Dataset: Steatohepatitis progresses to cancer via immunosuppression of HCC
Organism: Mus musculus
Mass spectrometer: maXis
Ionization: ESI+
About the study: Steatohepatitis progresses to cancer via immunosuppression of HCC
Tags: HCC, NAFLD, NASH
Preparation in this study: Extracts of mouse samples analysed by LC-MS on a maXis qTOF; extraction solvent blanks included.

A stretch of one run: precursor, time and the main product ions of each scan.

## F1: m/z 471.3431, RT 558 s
146.102=17 173.092=19 188.082=20 242.121=31 287.255=16 321.272=39 328.228=66 329.248=17 344.185=137 345.191=30 404.302=17 469.279=57 469.348=57 471.343=999

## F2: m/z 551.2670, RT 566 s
131.071=114 184.076=97 393.208=34 407.220=35 421.242=36 422.206=40 422.243=32 435.223=63 463.215=51 495.274=38 523.275=148 524.268=83 549.253=168 551.264=999

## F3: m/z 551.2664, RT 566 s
131.070=136 184.077=30 267.061=25 421.205=25 422.251=28 435.217=49 436.220=27 463.219=31 523.265=82 524.269=46 533.320=23 548.351=21 549.249=114 551.265=999

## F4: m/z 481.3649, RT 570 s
98.986=59 125.097=51 165.087=46 179.070=87 191.103=53 212.117=57 381.273=60 419.340=50 443.357=62 462.231=45 479.262=106 479.323=182 479.354=183 481.364=999

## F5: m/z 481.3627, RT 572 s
93.072=66 173.080=76 191.099=70 202.114=76 401.347=63 419.346=94 436.384=63 443.350=68 461.229=68 478.257=174 478.321=75 479.274=119 479.351=292 481.366=999

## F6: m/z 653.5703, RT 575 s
111.116=43 161.136=42 179.143=31 245.226=86 263.238=145 264.239=42 281.246=240 282.250=51 309.284=41 327.289=999 328.292=180 329.295=35 650.463=36 651.447=56

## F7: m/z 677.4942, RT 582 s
127.117=15 202.125=17 337.234=29 339.229=14 345.234=16 349.275=23 362.271=12 363.256=46 364.250=19 510.490=14 657.412=17 674.482=18 675.485=62 677.497=999

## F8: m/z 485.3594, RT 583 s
85.025=18 91.055=16 95.086=20 204.104=18 321.272=40 449.282=17 469.301=25 482.316=26 482.367=100 483.260=19 483.296=23 483.344=106 483.378=185 485.359=999

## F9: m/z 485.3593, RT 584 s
162.035=17 197.077=17 207.102=18 321.277=84 322.285=42 375.208=17 404.282=19 417.259=17 482.368=49 482.408=22 483.289=20 483.341=115 483.377=226 485.359=999

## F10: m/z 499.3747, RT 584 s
89.022=353 98.987=267 155.010=341 159.121=259 173.016=234 173.134=284 229.048=296 372.222=428 393.351=251 411.364=999 496.359=432 496.397=316 497.281=917 497.370=982

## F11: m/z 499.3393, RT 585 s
89.022=102 109.104=38 155.010=74 173.023=58 203.182=62 229.048=44 372.213=72 393.346=43 411.364=151 412.358=39 496.378=39 497.283=137 497.329=108 499.338=999

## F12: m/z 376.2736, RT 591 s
83.084=196 112.028=390 121.064=964 135.119=178 138.087=270 149.011=111 167.018=119 265.250=196 321.213=130 335.166=125 339.219=445 339.287=201 357.299=329 376.275=999

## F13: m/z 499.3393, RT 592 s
89.023=55 155.012=110 242.123=93 243.120=64 301.260=51 317.245=47 372.217=619 373.226=101 411.361=43 484.306=173 497.269=74 497.328=87 497.369=82 499.338=999

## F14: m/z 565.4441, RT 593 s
104.104=28 133.100=27 137.061=27 145.084=228 170.154=159 184.072=73 281.077=47 293.204=38 294.212=28 383.357=28 385.760=29 547.326=56 562.432=31 565.443=999

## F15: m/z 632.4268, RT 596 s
98.986=20 137.061=12 198.053=73 198.133=17 216.063=999 216.131=16 217.069=61 313.275=13 337.229=17 386.254=14 496.496=16 629.441=33 630.350=14 632.434=94

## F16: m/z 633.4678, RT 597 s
137.060=16 198.051=9 216.062=325 217.069=14 613.426=6 631.449=25 633.468=999

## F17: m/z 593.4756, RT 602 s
137.058=52 280.234=41 376.273=54 377.283=38 487.245=104 488.253=38 489.259=39 531.240=38 531.446=60 532.242=52 590.458=40 591.259=999 591.458=290 593.475=473

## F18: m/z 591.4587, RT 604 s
293.209=35 294.217=9 321.239=26 322.247=12 460.222=23 473.240=8 487.245=13 505.226=18 531.235=11 532.240=9 533.252=44 534.260=11 589.446=9 591.459=999

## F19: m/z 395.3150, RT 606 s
95.085=83 120.088=47 137.051=42 284.252=46 298.256=45 311.265=67 337.297=46 341.141=46 352.330=42 375.295=43 393.244=49 393.295=76 393.337=74 395.313=999

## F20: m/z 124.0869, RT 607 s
123.091=145 124.037=415 124.087=999

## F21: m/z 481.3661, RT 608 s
81.064=40 123.039=41 187.038=43 216.136=68 226.039=47 421.251=49 443.372=49 453.372=43 461.352=44 470.024=51 478.396=41 479.297=83 479.342=319 481.366=999

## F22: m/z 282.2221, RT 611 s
84.089=62 93.071=55 109.101=49 120.088=62 125.130=62 134.097=139 184.211=46 189.112=58 191.003=64 191.173=47 242.241=58 263.239=104 279.140=55 282.221=999

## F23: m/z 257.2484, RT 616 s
75.041=67 83.084=67 89.050=61 95.083=67 99.110=61 103.074=134 117.092=99 145.125=59 157.124=72 173.084=32 186.096=56 215.102=43 255.089=43 257.249=999

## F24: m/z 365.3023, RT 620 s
99.117=147 121.038=167 124.989=167 149.023=238 185.005=127 186.077=142 205.013=183 251.201=183 278.250=132 324.287=198 325.289=157 349.234=162 363.214=132 363.286=999

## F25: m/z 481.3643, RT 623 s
83.062=40 137.060=724 201.055=48 333.243=47 417.375=788 418.301=44 418.375=276 419.375=65 451.358=87 479.312=271 479.349=285 479.396=43 479.438=50 481.364=999

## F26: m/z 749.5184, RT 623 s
171.119=24 184.072=24 329.312=24 364.242=24 365.268=224 366.271=35 407.239=196 437.298=28 730.135=30 746.495=27 746.539=62 747.450=29 747.514=47 749.517=999

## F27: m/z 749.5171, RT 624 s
286.078=11 321.236=14 363.253=24 364.246=11 365.264=103 366.265=13 407.242=104 429.378=11 746.484=13 746.563=27 746.609=17 747.483=19 747.531=32 749.518=999

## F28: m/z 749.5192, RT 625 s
175.149=33 363.251=37 365.268=115 366.267=29 367.273=19 407.240=132 408.245=23 495.332=18 495.671=19 665.042=16 746.510=47 746.590=19 747.498=25 749.516=999

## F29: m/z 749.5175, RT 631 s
337.231=34 365.266=21 366.267=23 391.282=56 392.287=23 407.244=22 435.269=108 436.275=36 495.311=12 710.525=13 746.514=15 746.593=14 747.507=18 749.517=999

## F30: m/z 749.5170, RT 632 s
184.077=30 186.078=19 337.241=48 365.268=24 391.282=45 392.284=24 407.233=17 408.238=23 435.272=113 436.280=22 638.214=17 746.520=25 746.580=23 749.515=999

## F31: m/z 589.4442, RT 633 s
178.963=52 252.133=45 259.106=37 319.226=135 460.225=76 462.246=40 505.223=71 533.246=165 571.399=47 582.342=38 586.367=63 587.346=68 587.425=47 589.443=999

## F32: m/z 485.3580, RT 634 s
107.083=57 117.069=56 156.082=40 184.072=90 218.152=51 299.105=36 306.670=36 313.278=39 341.237=36 341.290=38 467.375=39 482.372=110 483.342=999 485.359=961

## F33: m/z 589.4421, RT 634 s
136.043=49 145.095=49 154.051=49 161.095=54 319.225=52 445.773=47 492.246=45 533.254=187 534.258=96 570.446=48 586.419=93 586.534=60 587.392=87 589.443=999

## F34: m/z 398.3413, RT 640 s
81.069=577 88.110=345 93.070=315 105.044=315 109.098=232 121.101=476 131.082=303 132.100=375 143.085=416 144.084=280 187.149=268 201.158=357 269.225=399 398.337=999

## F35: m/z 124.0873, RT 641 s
80.049=36 124.086=999

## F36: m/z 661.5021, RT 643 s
337.239=189 338.240=38 347.256=39 355.264=39 551.335=26 627.494=48 640.445=32 642.460=38 658.431=48 658.483=42 658.548=31 659.431=67 659.480=158 661.499=999

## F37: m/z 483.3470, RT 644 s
98.987=31 137.130=33 187.056=28 187.099=25 241.130=32 313.282=50 418.379=26 456.356=30 464.383=28 480.284=35 480.348=64 481.243=46 481.365=472 483.347=999

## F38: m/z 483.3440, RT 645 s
127.020=39 155.104=43 184.071=43 237.090=42 341.246=43 355.170=37 404.232=38 467.364=37 480.332=82 481.244=96 481.300=57 481.366=628 481.580=35 483.343=999

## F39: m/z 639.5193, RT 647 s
81.069=322 135.115=228 261.224=274 279.232=798 280.229=148 297.242=999 307.258=429 315.252=619 325.278=148 621.504=347 636.442=136 636.496=199 637.441=218 639.525=242

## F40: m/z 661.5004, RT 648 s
216.064=17 337.235=421 338.236=72 339.247=7 347.256=93 348.260=15 349.260=5 524.504=9 658.470=30 659.408=9 659.470=21 661.501=999

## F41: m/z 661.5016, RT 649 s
134.032=7 216.063=58 337.234=367 338.238=76 347.253=84 348.259=26 524.496=13 525.502=7 591.703=7 657.472=12 658.468=28 659.390=8 659.475=29 661.500=999

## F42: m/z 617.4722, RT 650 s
81.068=68 135.118=47 161.133=64 202.123=58 233.977=47 319.227=256 320.225=48 321.239=532 322.250=47 495.848=53 602.414=48 614.450=191 615.452=301 617.476=999

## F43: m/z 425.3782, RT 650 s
81.069=280 95.084=304 109.103=218 119.085=325 137.127=214 149.132=245 151.041=249 191.178=249 203.182=183 245.227=187 407.360=239 409.370=190 423.383=197 425.380=999

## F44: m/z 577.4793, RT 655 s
81.070=65 95.085=57 107.086=62 109.101=94 133.102=48 147.114=53 261.228=72 279.230=78 445.737=47 574.452=59 575.355=54 575.387=85 575.467=83 577.483=999

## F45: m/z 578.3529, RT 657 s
95.085=85 117.067=55 135.117=52 151.151=62 184.073=53 203.109=49 279.226=76 520.304=49 558.465=49 575.353=62 575.465=107 576.368=119 576.467=74 578.355=999

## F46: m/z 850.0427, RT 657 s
162.092=74 192.177=90 203.086=88 234.965=74 246.917=81 315.119=86 355.249=102 523.948=116 794.374=74 808.004=999 808.997=236 846.680=81 847.483=86 850.054=287

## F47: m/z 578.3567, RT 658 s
86.093=95 109.099=78 121.107=82 147.117=95 203.174=76 279.231=99 352.296=80 559.453=109 564.497=74 575.321=141 575.374=111 575.448=103 576.399=95 578.348=999

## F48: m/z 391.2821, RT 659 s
95.090=54 149.018=47 177.163=38 187.100=39 216.140=55 238.076=42 259.017=44 339.240=44 369.710=44 383.364=97 389.259=107 389.334=50 389.422=42 391.284=999

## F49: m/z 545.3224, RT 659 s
114.063=148 116.070=67 137.058=176 165.093=296 201.165=60 203.134=58 254.152=69 278.065=61 403.186=64 417.365=180 542.393=105 543.276=55 543.400=110 545.321=999

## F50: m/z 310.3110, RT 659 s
138.077=92 159.116=55 208.105=77 217.077=51 219.079=48 223.099=103 228.938=88 235.166=59 265.252=73 295.223=95 310.308=999

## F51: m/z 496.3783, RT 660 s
109.108=64 175.105=66 177.058=66 202.120=111 217.146=89 218.155=101 228.138=92 300.231=999 350.240=70 371.267=80 423.283=64 457.383=66 494.367=259 496.374=724

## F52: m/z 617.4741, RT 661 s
138.061=42 168.064=60 175.094=42 204.089=73 317.208=136 319.222=72 321.243=53 397.377=63 398.383=98 417.379=41 614.409=157 615.455=587 615.514=56 617.471=999

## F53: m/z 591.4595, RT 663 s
184.071=48 293.167=76 300.142=37 411.384=37 449.236=44 545.362=55 577.463=37 578.290=39 588.432=72 588.526=38 589.349=126 589.395=58 589.446=96 591.461=999

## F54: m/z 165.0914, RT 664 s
81.042=68 119.087=85 120.080=136 122.073=59 123.047=59 124.083=116 125.068=99 138.097=51 165.090=999

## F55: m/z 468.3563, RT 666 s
134.969=84 165.088=130 198.093=95 213.136=79 220.082=119 226.123=90 305.279=147 451.357=95 465.252=141 465.375=149 465.419=90 466.255=138 466.317=201 468.353=999

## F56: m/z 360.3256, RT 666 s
81.071=63 82.071=74 103.058=79 105.068=127 122.098=155 133.098=63 138.951=55 184.076=66 266.184=71 267.111=79 338.197=84 358.195=58 358.317=69 360.329=999

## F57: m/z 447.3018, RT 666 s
164.084=182 165.093=657 188.107=106 203.118=92 203.140=101 205.123=124 230.142=117 231.152=168 391.244=86 427.357=233 428.365=924 429.364=183 430.269=116 447.298=999

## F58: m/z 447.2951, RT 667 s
99.078=51 137.129=54 165.090=193 231.154=64 307.296=51 389.225=119 391.239=52 413.355=59 427.358=420 428.366=553 429.372=270 445.281=69 445.369=122 447.290=999

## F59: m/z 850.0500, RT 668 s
173.130=147 178.109=116 246.935=123 315.198=113 536.286=135 563.966=199 675.978=165 731.945=138 808.005=999 808.980=110 846.497=116 847.546=120 848.512=169 850.053=616

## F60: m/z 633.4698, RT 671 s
130.133=47 163.113=47 254.140=45 278.224=46 335.215=126 363.253=92 617.477=72 630.403=108 630.442=62 630.474=48 631.394=88 631.449=159 631.521=115 633.472=999
